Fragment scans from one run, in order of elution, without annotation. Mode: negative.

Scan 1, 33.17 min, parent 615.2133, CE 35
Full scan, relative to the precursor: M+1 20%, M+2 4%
(225.0164,58) (277.2759,24) (288.9518,12) (423.4166,30) (427.4910,19) (429.5110,53) (431.0988,58) (468.9565,17) (484.1203,97) (495.3046,35) (509.3088,60) (516.1854,24) (525.6046,24) (529.5193,21) (537.0595,22) (553.1092,11) (571.3445,70) (585.5662,86) (597.4127,100)

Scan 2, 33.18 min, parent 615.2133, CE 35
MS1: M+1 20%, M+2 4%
(219.8708,25) (220.9692,24) (306.9072,30) (328.1883,23) (348.0664,19) (431.4410,30) (432.3142,64) (435.3581,47) (439.4787,62) (442.4108,37) (451.0750,25) (460.4285,18) (484.1311,56) (495.4675,35) (514.1880,28) (517.1992,30) (529.4213,37) (553.2784,32) (572.3325,55) (580.4799,79) (585.5350,100) (598.2888,96)

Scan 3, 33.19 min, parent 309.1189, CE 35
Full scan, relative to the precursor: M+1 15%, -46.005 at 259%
(123.0216,6) (132.1714,6) (138.1754,6) (139.0513,10) (143.0729,9) (146.0131,21) (147.1404,18) (177.1931,9) (177.9856,11) (179.1273,11) (191.1678,9) (203.1579,9) (221.1058,17) (224.8531,8) (227.0451,100) (248.0462,39) (249.2392,7) (263.0386,43) (265.2458,72) (279.1887,18) (281.0297,11) (291.0757,72)

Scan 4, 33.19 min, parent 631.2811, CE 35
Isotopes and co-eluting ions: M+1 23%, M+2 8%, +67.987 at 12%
(211.9289,5) (454.3535,4) (468.2547,6) (469.3818,20) (486.1006,21) (545.3167,100) (557.1899,7) (571.1351,14) (587.1118,17) (587.7136,12) (589.0969,13) (595.5136,4) (597.5775,12) (599.1359,20) (600.8369,3) (612.4370,6) (613.5038,16)

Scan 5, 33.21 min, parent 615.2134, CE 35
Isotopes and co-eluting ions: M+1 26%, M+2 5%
(300.9519,8) (351.2593,11) (405.3641,14) (429.2260,16) (432.3569,13) (468.7916,17) (470.1694,15) (482.0585,17) (484.3486,14) (488.9513,14) (495.3239,14) (499.0416,37) (500.2938,14) (511.7741,22) (529.6065,17) (530.2894,14) (554.4339,11) (564.2935,11) (586.5571,8) (597.5402,100) (598.5466,35) (606.9548,24)

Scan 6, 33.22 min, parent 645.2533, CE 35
(307.2425,8) (451.3547,8) (455.2022,4) (469.4303,83) (565.3448,8) (585.3566,9) (609.5274,4) (627.4238,100)

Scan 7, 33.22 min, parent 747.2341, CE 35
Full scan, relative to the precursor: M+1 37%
(313.3830,7) (315.0875,100) (398.1739,12) (423.7474,6) (438.1624,24) (439.1730,32) (453.3594,29) (455.4535,14) (472.8271,11) (491.3547,10) (535.2627,21) (537.4959,13) (543.3209,7) (555.0429,19) (585.3062,44) (622.9981,23) (657.2842,12) (658.1607,12) (661.2509,7) (703.1378,34) (727.4643,16) (729.4457,9)

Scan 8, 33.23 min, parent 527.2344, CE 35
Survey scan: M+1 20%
(321.0049,9) (347.3068,100) (351.3864,31) (365.1487,56) (383.2827,86) (406.1748,7) (409.2995,16) (425.1110,13) (433.2277,9) (440.3500,6) (443.2969,9) (449.4397,6) (451.1891,16) (460.4058,10) (465.1407,22) (467.4704,35) (479.3729,13) (481.3321,52) (483.2797,16) (491.1878,14) (507.2901,6) (509.2614,42)

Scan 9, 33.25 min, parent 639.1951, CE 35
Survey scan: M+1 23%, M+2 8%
(206.1971,10) (293.2504,8) (309.2163,7) (440.4237,8) (447.5070,6) (457.6661,10) (475.4656,9) (477.5200,9) (486.2942,13) (508.3933,7) (510.4666,6) (521.5554,9) (543.3239,12) (553.2136,100) (575.1038,13) (576.1036,7) (579.2469,7) (595.1171,71) (595.7180,16) (603.1592,14) (620.4839,8) (621.2733,26)

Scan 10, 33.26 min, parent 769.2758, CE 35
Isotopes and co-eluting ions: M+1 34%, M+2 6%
(293.0607,8) (431.2271,100) (461.2266,4) (653.1219,3) (707.4835,3) (709.2075,11) (725.2040,4) (751.2114,7)

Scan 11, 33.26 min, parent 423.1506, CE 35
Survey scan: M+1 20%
(157.0411,11) (160.9680,16) (173.1036,4) (174.9302,23) (189.1720,4) (218.9140,4) (225.1905,5) (233.2474,3) (247.0969,44) (251.2313,6) (287.2366,5) (291.2665,7) (295.1970,4) (305.3261,4) (335.1692,10) (361.2931,14) (363.2068,58) (375.2630,3) (377.1573,30) (381.1003,6) (387.2690,6) (405.1952,100)

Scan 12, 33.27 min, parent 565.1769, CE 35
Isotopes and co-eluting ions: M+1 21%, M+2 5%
(175.2008,12) (194.0905,6) (251.1080,12) (323.0425,20) (389.1542,8) (397.4409,7) (403.3082,6) (415.2657,6) (429.1893,8) (445.3611,33) (449.4865,5) (458.9553,13) (467.0085,5) (478.7693,11) (479.3715,9) (503.1186,9) (505.3063,26) (519.1813,21) (521.2125,100) (529.1953,16) (534.5070,10) (547.4210,34)

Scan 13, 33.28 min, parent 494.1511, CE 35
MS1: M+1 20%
(188.8871,4) (191.1554,8) (228.9601,4) (276.1689,5) (320.3809,4) (328.3811,5) (342.9850,4) (347.3207,4) (362.2502,11) (365.0490,4) (378.3245,11) (407.0673,4) (431.3068,100) (439.0788,4) (447.2602,15) (448.2482,52) (449.7966,5) (456.3476,4) (458.1250,17) (464.2171,5) (475.2684,19) (476.3159,18)

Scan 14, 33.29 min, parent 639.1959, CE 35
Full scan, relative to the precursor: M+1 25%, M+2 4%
(206.9925,16) (314.2354,32) (330.9941,18) (421.2037,33) (433.2317,25) (455.3260,17) (461.0264,15) (467.3419,28) (476.1763,18) (521.1719,17) (535.3080,29) (548.9348,23) (553.3276,21) (556.8348,21) (575.0092,58) (592.7627,74) (594.4274,43) (595.4129,100) (603.3481,47) (608.5341,14) (609.6617,40) (621.0097,39)

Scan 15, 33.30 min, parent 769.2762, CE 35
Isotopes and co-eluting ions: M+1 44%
(292.9556,8) (336.3956,4) (431.3461,100) (523.3896,4) (709.3033,6) (724.2172,4) (725.3184,6) (750.5361,4)

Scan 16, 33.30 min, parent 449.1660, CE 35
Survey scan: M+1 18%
(153.0488,27) (154.0354,10) (169.9057,11) (171.0678,9) (174.8269,13) (286.1883,10) (287.2504,13) (295.0104,17) (303.2864,13) (316.0835,17) (328.8226,11) (351.3045,13) (362.3049,13) (363.0345,12) (365.0685,12) (379.2710,13) (402.3462,26) (403.2187,47) (405.2341,62) (411.2654,15) (429.2262,15) (431.2318,100)

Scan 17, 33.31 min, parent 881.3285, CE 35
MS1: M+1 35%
(306.3250,30) (405.2515,92) (423.3519,24) (448.9122,52) (460.4194,24) (493.1141,43) (574.5179,100) (576.3102,26) (581.4473,31) (673.1918,39) (674.3557,56) (713.7495,32) (725.0982,32) (752.1205,23) (783.4855,21) (801.3195,44) (835.4936,32) (837.4852,32) (850.2277,51) (863.0293,47) (865.5330,40) (867.1795,31)

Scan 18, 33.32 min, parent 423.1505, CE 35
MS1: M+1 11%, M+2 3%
(131.0896,5) (156.9082,5) (161.1234,9) (172.9809,12) (174.9724,27) (243.2932,13) (247.1411,31) (251.1869,10) (261.2048,18) (291.1136,19) (305.3430,5) (335.2117,10) (337.0417,4) (343.2567,8) (361.2626,21) (363.2122,52) (364.8759,14) (375.2079,10) (377.1360,52) (378.8598,14) (382.9041,5) (405.2437,100)

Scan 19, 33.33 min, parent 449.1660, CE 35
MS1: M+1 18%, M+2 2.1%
(129.1487,5) (152.9114,15) (155.1575,7) (177.0722,4) (179.0468,9) (251.2714,4) (269.1207,4) (284.9290,4) (287.2027,17) (293.2829,4) (309.1206,8) (317.0258,7) (319.3420,5) (363.0735,8) (378.8944,4) (385.3067,30) (389.3385,8) (403.2901,100) (405.1624,40) (428.3122,7) (429.4075,7) (431.1520,47)

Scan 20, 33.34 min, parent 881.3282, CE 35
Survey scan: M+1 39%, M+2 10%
(306.2338,39) (405.3801,100) (430.9279,44) (432.3876,16) (449.0381,64) (456.2561,24) (467.4637,13) (557.0048,10) (574.3624,24) (588.5993,15) (748.2691,13) (793.3932,18) (799.2363,36) (801.5665,14) (805.5422,22) (810.3238,12) (833.4753,10) (836.5204,14) (837.3420,25) (850.1523,15) (853.7038,13) (862.9822,46)

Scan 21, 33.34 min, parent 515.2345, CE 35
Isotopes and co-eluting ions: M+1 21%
(191.1590,8) (224.2234,10) (293.1684,6) (323.1399,100) (335.3834,9) (339.2318,11) (341.2957,9) (353.1722,80) (371.1544,7) (383.3583,11) (387.1409,9) (394.0546,7) (395.1943,17) (411.3817,13) (447.4971,5) (455.9816,7) (469.3395,83) (471.3100,39) (479.1874,8) (480.0756,5) (497.1907,34) (505.7463,6)

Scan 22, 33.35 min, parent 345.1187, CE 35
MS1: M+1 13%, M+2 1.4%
(183.1140,3) (299.1700,26) (300.1596,100)

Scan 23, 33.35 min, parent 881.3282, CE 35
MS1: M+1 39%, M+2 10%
(289.7851,5) (306.0663,39) (355.1014,16) (406.3199,35) (533.9663,33) (553.2858,76) (575.2792,55) (673.9711,6) (690.5641,26) (751.6944,29) (756.2133,38) (762.4478,6) (789.1168,54) (796.5251,100) (801.4452,23) (821.6584,94) (836.0203,9) (837.9377,10) (850.2356,9) (863.4252,53) (864.1022,70)

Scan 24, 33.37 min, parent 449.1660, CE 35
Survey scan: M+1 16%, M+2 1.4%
(143.1424,11) (165.0739,6) (169.9449,18) (178.9974,28) (191.8738,10) (241.2225,19) (270.0733,8) (286.9789,5) (312.0944,19) (317.2330,4) (327.2768,10) (344.0958,11) (344.9857,8) (362.2617,28) (363.1755,40) (367.4367,5) (403.1690,82) (404.2652,64) (406.1391,52) (430.3885,5) (432.0268,100) (432.6714,16)

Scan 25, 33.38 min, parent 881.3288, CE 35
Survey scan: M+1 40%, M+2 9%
(306.2301,50) (405.2410,100) (412.9172,59) (444.9761,13) (449.1505,43) (484.1672,19) (506.0935,27) (540.3017,28) (569.0948,46) (574.4942,18) (677.2226,32) (705.2372,44) (719.3412,31) (795.5373,19) (796.4193,46) (818.9692,25) (829.3450,28) (837.3326,68) (838.2851,26) (845.7231,45) (847.4545,19) (864.2891,14)

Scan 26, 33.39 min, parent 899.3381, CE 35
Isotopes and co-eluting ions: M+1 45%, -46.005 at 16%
(345.3237,5) (363.3839,4) (386.3851,3) (405.1088,100) (447.3608,3) (448.4526,6) (449.0737,43) (470.2133,4) (556.2317,7) (742.3706,3) (812.6968,6) (846.1760,9) (851.4066,5) (854.1871,3) (855.1627,4) (859.4987,8) (880.3955,11) (881.4338,5)

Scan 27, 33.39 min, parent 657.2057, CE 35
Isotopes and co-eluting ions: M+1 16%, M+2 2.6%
(206.9758,12) (224.9462,10) (362.9399,18) (376.6562,11) (389.9203,12) (405.4213,24) (415.5015,10) (424.0970,18) (449.0886,32) (469.1119,40) (479.9874,28) (481.4346,19) (495.1558,17) (503.3224,16) (513.0374,17) (561.1838,17) (594.6745,28) (595.2935,40) (611.2258,18) (613.2380,85) (621.5493,43) (639.2750,100)

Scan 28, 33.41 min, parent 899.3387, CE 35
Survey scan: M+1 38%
(345.3089,7) (363.1641,12) (405.1738,100) (406.2971,3) (448.3497,9) (448.9649,54) (726.0969,6) (812.9667,5) (855.5532,10) (863.4150,6) (880.4299,9) (881.2344,5)

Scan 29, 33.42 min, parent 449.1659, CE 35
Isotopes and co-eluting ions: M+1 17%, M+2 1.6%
(164.1841,4) (177.1253,6) (262.0780,4) (263.9019,6) (269.2627,24) (273.2874,12) (329.0690,5) (330.3921,5) (362.1330,4) (363.0767,13) (364.2110,21) (379.9747,17) (385.4371,50) (386.4536,17) (403.0850,100) (404.1039,57) (405.4893,5) (406.3244,34) (416.1918,5) (419.0418,5) (431.2763,24) (432.2638,37)

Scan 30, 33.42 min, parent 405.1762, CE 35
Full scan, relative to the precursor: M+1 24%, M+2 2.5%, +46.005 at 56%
(160.9844,5) (220.8964,4) (243.0980,6) (267.0346,7) (317.1685,18) (345.1418,100) (363.2288,16)

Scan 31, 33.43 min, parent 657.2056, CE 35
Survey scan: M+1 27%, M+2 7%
(295.3203,13) (319.1902,13) (345.0430,13) (405.3094,13) (434.5120,10) (448.8391,44) (460.1982,13) (481.4727,17) (495.1149,12) (509.4489,12) (522.9634,12) (525.3220,10) (537.5289,10) (559.6043,20) (567.1458,30) (569.3157,15) (571.3304,37) (597.1970,24) (611.1135,11) (613.3581,32) (621.5331,15) (639.3583,100)

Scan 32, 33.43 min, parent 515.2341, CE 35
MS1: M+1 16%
(178.9936,3) (190.9832,15) (304.1955,5) (319.2435,3) (323.1659,100) (341.2316,22) (352.3599,6) (353.2760,30) (355.9133,5) (383.2068,3) (395.1579,12) (416.9810,6) (425.2219,10) (429.1475,5) (435.2611,5) (437.2805,4) (469.3462,45) (471.3124,20) (477.5152,8) (479.1940,19) (495.3063,4) (497.4915,23)

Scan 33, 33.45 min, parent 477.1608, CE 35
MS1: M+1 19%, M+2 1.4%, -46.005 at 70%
(154.8596,4) (317.3242,3) (417.3130,7) (431.2751,100) (433.2096,4) (458.3134,5) (459.2740,5)

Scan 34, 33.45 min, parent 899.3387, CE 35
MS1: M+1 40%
(345.3196,18) (363.6859,9) (388.0210,7) (405.0767,100) (406.2383,62) (449.1428,59) (450.2617,56) (481.2098,10) (482.1982,13) (534.4098,8) (618.1699,13) (677.9056,17) (679.5524,12) (717.8320,7) (744.3154,7) (793.2891,6) (801.4711,12) (810.6683,17) (814.2787,46) (838.2841,7) (856.5690,26) (881.2722,15)

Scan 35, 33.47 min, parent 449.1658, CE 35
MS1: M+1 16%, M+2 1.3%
(289.1684,4) (345.1602,4) (405.2436,100)

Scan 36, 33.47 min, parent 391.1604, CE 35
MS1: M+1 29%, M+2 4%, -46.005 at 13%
(178.9535,4) (345.2260,100)

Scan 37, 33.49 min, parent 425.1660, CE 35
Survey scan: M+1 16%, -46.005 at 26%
(263.1522,5) (337.3311,3) (364.1649,4) (379.1982,100) (381.2364,5) (406.2417,6)

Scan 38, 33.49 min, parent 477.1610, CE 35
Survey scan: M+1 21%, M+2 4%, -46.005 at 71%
(391.3267,4) (431.2603,100) (433.4007,8) (458.2231,4) (459.1217,8)

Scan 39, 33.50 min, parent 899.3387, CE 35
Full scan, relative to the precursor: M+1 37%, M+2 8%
(345.2399,7) (405.1120,100) (405.8681,7) (449.0502,24) (449.9872,3) (724.7792,4) (754.6441,4) (780.7435,5) (829.2746,6) (839.1868,5) (882.4723,6)

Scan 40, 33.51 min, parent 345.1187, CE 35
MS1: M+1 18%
(183.1278,4) (299.1421,100)

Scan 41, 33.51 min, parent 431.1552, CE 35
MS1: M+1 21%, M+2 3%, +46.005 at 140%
(131.0384,15) (143.1541,10) (148.8918,55) (179.0705,4) (190.9721,14) (221.2178,4) (225.0846,4) (226.1230,3) (233.0672,3) (250.8510,8) (269.2968,6) (293.2968,3) (299.2484,100) (341.2979,4) (343.1910,4) (344.0438,3) (385.1915,23) (386.2947,5) (387.1589,3) (394.8893,6)

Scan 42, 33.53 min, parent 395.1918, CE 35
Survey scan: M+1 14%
(233.2041,7) (335.2557,29) (349.2067,100) (353.2959,55) (376.7630,3) (377.3914,23)

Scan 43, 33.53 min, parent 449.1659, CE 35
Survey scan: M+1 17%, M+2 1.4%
(289.1875,4) (405.1355,100)

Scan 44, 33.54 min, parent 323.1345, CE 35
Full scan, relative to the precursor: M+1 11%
(94.9547,4) (100.9922,89) (112.9343,94) (119.0047,100) (125.0739,12) (130.8821,40) (142.9471,83) (148.8087,29) (160.9893,85) (178.8927,54) (225.0634,8) (237.1136,5) (251.2351,5) (277.0263,13) (279.1346,13) (305.2185,6)

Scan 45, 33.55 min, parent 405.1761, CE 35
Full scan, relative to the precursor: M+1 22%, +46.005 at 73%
(159.1098,4) (170.9662,5) (227.1475,5) (241.0267,6) (245.0589,6) (258.0842,6) (289.1452,6) (295.3323,6) (319.0885,6) (323.3846,5) (327.3810,6) (343.3718,12) (345.2634,10) (346.2184,38) (347.1676,35) (361.1642,100) (363.3083,14) (364.3060,5) (365.1516,5) (371.2755,6) (388.4260,12) (389.4248,14)

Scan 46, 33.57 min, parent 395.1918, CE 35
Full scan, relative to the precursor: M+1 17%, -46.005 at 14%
(233.0139,5) (249.0458,7) (267.2731,7) (309.2650,4) (335.1751,23) (349.1785,100) (353.2023,83) (377.2444,32)

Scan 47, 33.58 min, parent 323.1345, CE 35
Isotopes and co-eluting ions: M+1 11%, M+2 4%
(100.9711,71) (113.0056,100) (114.9945,7) (118.9985,99) (125.0444,4) (131.0935,28) (143.0378,71) (161.0294,91) (178.8967,29) (224.8376,10) (237.0325,3) (277.2398,15) (305.1683,5)

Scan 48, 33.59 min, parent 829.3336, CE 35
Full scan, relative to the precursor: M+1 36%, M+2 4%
(379.2354,74) (441.2180,72) (449.1555,82) (486.3098,31) (522.3160,33) (542.1512,39) (621.1025,28) (636.6739,33) (638.2854,35) (648.2722,30) (667.6468,31) (671.8643,73) (673.5127,33) (705.3023,32) (751.0834,36) (766.0653,57) (769.5287,47) (785.2441,37) (786.1727,42) (794.2870,41) (795.6519,100) (809.4550,72)

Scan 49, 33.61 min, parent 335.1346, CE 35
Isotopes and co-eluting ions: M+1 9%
(110.9471,5) (173.0425,100)

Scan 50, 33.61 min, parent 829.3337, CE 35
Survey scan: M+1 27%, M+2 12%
(378.9888,51) (405.2855,61) (441.2346,50) (449.3018,33) (452.2490,19) (485.2958,23) (532.1633,21) (542.5609,23) (544.7935,18) (618.4905,49) (655.1786,17) (671.5443,23) (688.1462,18) (731.1606,62) (742.6957,33) (749.2711,54) (785.2615,45) (793.0554,100) (796.4306,24) (798.4851,22) (799.4148,35) (809.3958,24)

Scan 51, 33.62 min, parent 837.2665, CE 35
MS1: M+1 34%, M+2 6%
(289.2534,15) (306.0022,12) (405.0540,100) (419.2556,15) (445.5366,8) (448.8599,69) (478.3522,12) (587.9240,8) (611.4296,10) (629.5951,8) (659.4350,22) (660.2985,83) (661.3870,42) (674.0484,25) (749.5412,9) (751.3339,11) (792.4256,24) (793.9363,10) (807.5264,12) (818.2187,31) (819.1129,23) (820.0599,17)

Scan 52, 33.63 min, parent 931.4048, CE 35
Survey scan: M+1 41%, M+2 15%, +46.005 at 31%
(335.2338,27) (405.0474,45) (407.6838,88) (443.1032,14) (449.0138,85) (481.1888,54) (499.2402,76) (565.7608,38) (607.5345,22) (609.6925,14) (669.3253,28) (714.3063,38) (749.1569,50) (755.3365,29) (769.3924,31) (793.5786,18) (841.1505,13) (845.4459,39) (886.2662,100) (887.3188,50) (894.4955,31) (912.8759,41)

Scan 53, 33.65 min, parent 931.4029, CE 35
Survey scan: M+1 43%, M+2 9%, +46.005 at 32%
(319.3788,44) (404.9747,95) (407.2058,46) (445.3752,79) (449.0760,36) (480.9518,100) (481.5895,21) (493.3339,34) (615.2636,31) (623.4260,42) (679.6512,22) (704.6740,32) (710.4647,15) (754.6467,14) (758.3834,37) (769.4478,80) (827.9556,77) (869.8151,41) (886.8476,9) (900.3956,64) (901.4658,35) (913.6110,38)

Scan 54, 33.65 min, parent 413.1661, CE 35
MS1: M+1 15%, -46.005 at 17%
(137.0025,36) (209.1663,15) (219.1331,22) (220.9427,27) (235.1768,14) (243.2914,11) (251.0295,89) (267.3275,9) (284.2482,14) (290.9510,14) (298.3471,17) (317.0627,7) (319.0879,23) (321.9405,19) (326.9765,8) (334.1367,43) (367.3092,100) (369.1407,30) (383.1170,7) (394.6571,76) (395.6848,15) (398.3551,17)

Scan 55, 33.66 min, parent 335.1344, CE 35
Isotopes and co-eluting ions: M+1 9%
(110.9814,6) (173.0425,100)

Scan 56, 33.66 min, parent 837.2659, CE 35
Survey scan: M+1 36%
(308.3232,16) (405.1926,100) (449.0871,83) (451.0787,24) (505.5306,15) (611.4719,16) (617.2673,12) (638.3509,18) (659.3433,44) (660.4255,83) (674.5927,29) (675.2757,33) (707.8351,14) (729.4973,18) (748.2438,15) (749.3793,15) (750.5235,25) (777.6166,14) (791.4528,30) (793.0659,55) (803.8460,20) (819.5048,14)

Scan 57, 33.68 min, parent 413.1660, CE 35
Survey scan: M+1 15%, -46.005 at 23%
(367.2918,100)

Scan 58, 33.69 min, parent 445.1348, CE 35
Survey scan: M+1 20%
(128.8988,6) (136.9460,4) (157.0050,11) (160.9875,27) (173.1138,4) (175.0264,39) (233.1995,4) (239.1500,3) (240.9725,13) (251.1754,3) (269.1121,54) (309.0789,13) (327.1811,8) (337.2162,6) (382.1256,6) (383.2284,33) (385.2024,97) (386.3678,4) (399.3113,16) (401.3349,7) (409.1513,19) (427.2441,100)

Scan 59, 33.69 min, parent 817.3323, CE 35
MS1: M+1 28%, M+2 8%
(335.2350,25) (359.2415,16) (367.0410,17) (405.2700,72) (448.7693,36) (449.4594,20) (473.2493,15) (523.3400,27) (573.2421,26) (577.3856,13) (585.3974,26) (603.2946,17) (655.3987,29) (672.1547,16) (730.6015,16) (731.4164,17) (755.6491,13) (769.4714,57) (773.0589,100) (796.2976,30) (798.7355,37) (799.6025,19)

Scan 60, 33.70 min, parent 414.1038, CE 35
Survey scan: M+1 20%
(135.9691,45) (208.1652,4) (234.0832,13) (252.0459,75) (367.2362,100) (396.1306,17)

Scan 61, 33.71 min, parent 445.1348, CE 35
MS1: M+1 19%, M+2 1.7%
(128.9406,9) (151.1193,3) (156.9244,3) (158.9118,8) (161.0293,26) (173.0340,4) (174.8713,51) (189.2431,3) (241.2013,3) (269.0979,45) (327.2557,17) (337.3318,4) (339.0336,6) (382.4662,4) (383.2779,23) (385.2357,69) (398.4158,4) (409.2167,15) (427.2054,100)

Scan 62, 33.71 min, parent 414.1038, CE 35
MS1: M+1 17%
(136.0467,49) (137.0275,3) (208.1014,6) (234.0941,20) (252.1041,83) (297.9348,3) (367.1841,100) (368.3077,20) (396.1118,20)

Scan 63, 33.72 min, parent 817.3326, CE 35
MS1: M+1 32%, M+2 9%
(323.0856,18) (405.3820,36) (425.4536,18) (445.3649,72) (446.3376,56) (447.2119,31) (449.1400,57) (493.1249,20) (521.3688,21) (603.3652,22) (631.2793,19) (655.2342,37) (698.6061,22) (730.3055,36) (731.4556,32) (769.4095,47) (773.4686,59) (782.1364,21) (787.7391,17) (795.5369,28) (798.4175,100) (799.3638,36)

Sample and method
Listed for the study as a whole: Petroselinum crispum, blank sample
MS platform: LTQ-FT (Thermo Fisher Scientific)
Sample: tissue: shoot; cultivar: Paramount; treatment: cultivation shelf grown
Project: LC-MS analysis of parsley
